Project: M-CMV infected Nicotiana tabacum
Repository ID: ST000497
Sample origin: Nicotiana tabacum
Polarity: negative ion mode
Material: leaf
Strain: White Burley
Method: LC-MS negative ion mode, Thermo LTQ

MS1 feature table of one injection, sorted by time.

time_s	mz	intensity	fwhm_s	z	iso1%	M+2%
364	736.7	1.6e3	3	-	-	-
364	387.1	1.4e3	9	-	-	-
364	944.0	9.3e2	4	-	-	-
364	270.3	9.1e2	3	-	-	-
364	899.2	8.5e2	4	-	-	-
364	242.4	4.5e3	14	-	-	-
364	850.3	2.3e3	6	-	-	-
364	707.4	1.9e3	16	-	-	-
364	298.4	1.8e3	8	-	-	-
364	211.2	1.8e3	16	-	-	-
364	856.4	1.5e3	7	-	-	-
364	207.1	1.4e3	6	-	-	-
364	657.8	1.2e3	8	-	-	-
364	251.2	1.2e3	4	-	-	-
364	197.2	1.0e3	8	-	-	-
364	894.4	9.1e2	5	-	-	-
364	222.2	7.6e2	3	-	-	-
364	300.4	6.7e2	3	-	-	-
365	328.9	3.3e3	3	-	-	-
365	431.5	2.2e3	12	-	-	-
365	753.6	1.6e3	14	-	-	-
365	957.9	1.4e3	8	-	-	-
365	382.8	1.4e3	8	-	-	-
365	440.5	1.4e3	4	-	-	-
365	291.4	1.2e3	14	-	-	-
365	939.9	1.2e3	6	-	-	-
365	140.1	1.1e3	9	-	-	-
365	728.8	7.9e2	6	-	-	-
365	423.5	4.4e3	7	-	-	-
365	789.1	3.5e3	3	-	-	-
365	777.5	2.4e3	11	-	-	-
365	933.3	2.2e3	11	-	-	-
365	671.5	2.1e3	4	-	-	-
365	930.6	1.9e3	4	-	-	-
365	624.8	1.7e3	12	-	-	-
365	401.9	1.6e3	7	-	-	-
365	754.6	1.6e3	9	-	-	-
365	485.2	1.5e3	6	-	-	-
365	712.6	1.3e3	11	-	-	-
365	523.5	1.2e3	5	-	-	-
365	508.7	1.1e3	4	-	-	-
365	657.5	1.1e3	6	-	-	-
365	376.3	1.1e3	8	-	-	-
365	244.3	8.7e2	7	-	-	-
366	639.5	3.0e3	6	-	-	-
366	429.3	2.0e3	4	-	-	-
366	902.0	1.9e3	3	-	-	-
366	364.6	1.7e3	5	-	-	-
366	823.4	1.6e3	3	-	-	-
366	264.4	1.3e3	9	-	-	-
366	779.4	1.2e3	3	-	-	-
366	738.7	9.6e2	4	-	-	-
366	851.4	9.6e2	2	-	-	-
366	708.9	3.4e3	3	-	-	-
366	425.7	2.2e3	3	-	-	-
366	928.9	2.1e3	6	-	-	-
366	111.0	1.8e3	4	-	-	-
366	714.8	1.5e3	4	-	-	-
366	535.6	1.5e3	19	-	-	-
366	704.6	1.3e3	4	-	-	-
366	432.6	1.3e3	3	-	-	-
366	350.7	4.8e3	2	1	39	26
366	668.6	4.7e3	9	-	-	-
366	680.8	3.5e3	16	-	-	-
366	407.8	3.5e3	15	-	-	-
366	349.5	2.1e3	3	-	-	-
366	858.0	2.1e3	5	-	-	-
366	408.8	1.8e3	4	-	-	-
366	691.5	1.7e3	6	-	-	-
366	478.6	1.7e3	6	-	-	-
366	699.7	1.6e3	5	-	-	-
366	315.3	1.6e3	13	-	-	-
366	416.3	1.5e3	10	-	-	-
366	868.9	1.2e3	6	-	-	-
366	979.0	1.2e3	11	1	96	-
366	713.6	1.1e3	5	-	-	-
366	781.7	1.1e3	4	-	-	-
366	764.8	8.2e2	4	-	-	-
366	203.1	7.6e2	4	-	-	-
367	633.8	4.9e3	19	-	-	-
367	670.6	4.6e3	7	-	-	-
367	395.6	4.1e3	4	-	-	-
367	909.9	3.3e3	4	1	68	-
367	711.5	2.3e3	5	-	-	-
367	680.1	2.3e3	7	-	-	-
367	610.8	1.9e3	7	-	-	-
367	439.6	1.8e3	5	-	-	-
367	496.4	1.6e3	6	-	-	-
367	794.7	1.5e3	7	-	-	-
367	443.5	1.1e3	9	-	-	-
367	369.3	1.1e3	6	-	-	-
367	483.4	1.1e3	3	-	-	-
367	398.6	4.7e3	3	-	-	-
367	392.5	4.0e3	4	-	-	-
367	411.6	3.3e3	5	-	-	-
367	407.9	3.3e3	7	-	-	-
367	955.0	2.9e3	6	-	-	-
367	410.5	2.4e3	4	-	-	-
367	690.0	2.3e3	3	-	-	-
367	385.1	2.2e3	5	-	-	-
367	402.2	2.2e3	5	-	-	-
367	465.4	1.9e3	3	-	-	-
367	424.6	1.9e3	7	-	-	-
367	684.7	1.5e3	7	-	-	-
367	307.3	1.1e3	7	-	-	-
367	768.7	6.9e2	4	-	-	-
368	776.8	2.4e3	7	-	-	-
368	118.3	1.8e3	13	-	-	-
368	326.5	1.6e3	14	-	-	-
368	942.3	1.3e3	5	-	-	-
368	536.9	1.1e3	6	-	-	-
368	960.5	1.0e3	3	-	-	-
368	798.8	1.0e3	4	-	-	-
368	409.5	4.8e3	3	-	-	-
368	367.5	3.9e3	3	-	-	-
368	507.3	3.2e3	4	-	-	-
368	939.5	3.1e3	8	1	51	-
368	328.5	2.9e3	3	-	-	-
368	623.8	2.5e3	2	-	-	-
368	868.1	1.9e3	4	-	-	-
368	271.4	1.8e3	4	-	-	-
368	397.5	1.7e3	7	-	-	-
368	609.2	1.6e3	4	-	-	-
368	198.2	1.2e3	8	-	-	-
368	206.3	1.1e3	4	-	-	-
368	969.7	1.1e3	3	-	-	-
368	305.4	9.5e2	7	-	-	-
368	456.7	8.6e2	5	-	-	-
369	638.6	5.5e3	8	-	-	-
369	452.7	2.3e3	2	1	43	-
369	388.3	1.8e3	5	-	-	-
369	541.6	1.7e3	5	-	-	-
369	752.6	1.7e3	9	-	-	-
369	783.7	1.6e3	8	-	-	-
369	412.8	1.2e3	4	-	-	-
369	170.2	1.1e3	7	-	-	-
369	493.5	1.1e3	9	-	-	-
369	707.7	2.8e3	7	-	-	-
369	239.1	2.0e3	10	-	-	-
369	688.1	1.4e3	6	-	-	-
369	627.1	8.2e2	5	-	-	-
369	972.5	8.1e2	4	-	-	-
370	831.0	4.8e3	8	-	-	-
370	910.3	3.8e3	2	-	-	-
370	641.6	2.5e3	8	-	-	-
370	463.8	2.3e3	6	-	-	-
370	941.8	2.2e3	6	1	61	-
370	947.1	1.5e3	3	-	-	-
370	893.9	1.5e3	4	-	-	-
370	449.7	1.4e3	6	-	-	-
370	909.2	1.4e3	4	-	-	-
370	267.3	1.4e3	15	-	-	-
370	534.9	1.4e3	10	-	-	-
370	679.3	1.3e3	5	-	-	-
370	627.7	1.2e3	5	-	-	-
370	611.9	8.6e2	3	-	-	-
370	938.4	4.7e3	8	-	-	-
370	903.0	2.4e3	9	1	75	-
370	929.8	2.1e3	2	-	-	-
370	294.4	1.8e3	9	-	-	-
370	757.6	1.4e3	6	-	-	-
370	815.7	3.2e3	2	-	-	-
370	606.8	2.9e3	14	1	58	-
370	181.1	2.5e3	21	-	-	-
370	821.4	2.4e3	9	-	-	-
370	864.2	2.2e3	4	-	-	-
370	803.9	2.0e3	3	-	-	-
370	978.3	1.9e3	3	-	-	-
370	642.7	1.7e3	13	-	-	-
370	807.5	1.5e3	4	-	-	-
370	795.3	1.4e3	5	-	-	-
370	323.3	1.3e3	10	-	-	-
370	765.8	1.2e3	4	-	-	-
370	438.6	9.4e2	3	-	-	-
370	546.6	7.8e2	5	-	-	-
371	407.2	4.7e3	1	-	-	-
371	665.0	3.3e3	5	-	-	-
371	465.8	2.3e3	6	-	-	-
371	682.5	2.3e3	5	-	-	-
371	836.5	2.3e3	4	-	-	-
371	168.1	2.1e3	10	-	-	-
371	856.5	1.9e3	3	-	-	-
371	802.8	1.7e3	7	-	-	-
371	408.7	1.4e3	4	-	-	-
371	221.1	1.4e3	11	-	-	-
371	479.6	1.2e3	5	-	-	-
371	235.3	1.1e3	6	-	-	-
371	355.0	4.6e3	15	-	-	-
371	172.4	3.7e3	2	-	-	-
371	689.5	2.4e3	4	-	-	-
371	538.6	1.2e3	5	-	-	-
371	577.7	1.1e3	5	-	-	-
371	523.6	1.0e3	5	-	-	-
372	392.9	5.5e3	10	-	-	-
372	595.5	5.1e3	4	1	37	-
372	280.5	5.0e3	2	-	-	-
372	701.7	4.5e3	4	-	-	-
372	357.3	4.3e3	7	-	-	-
372	125.0	2.9e3	23	-	-	-
372	729.9	2.3e3	6	-	-	-
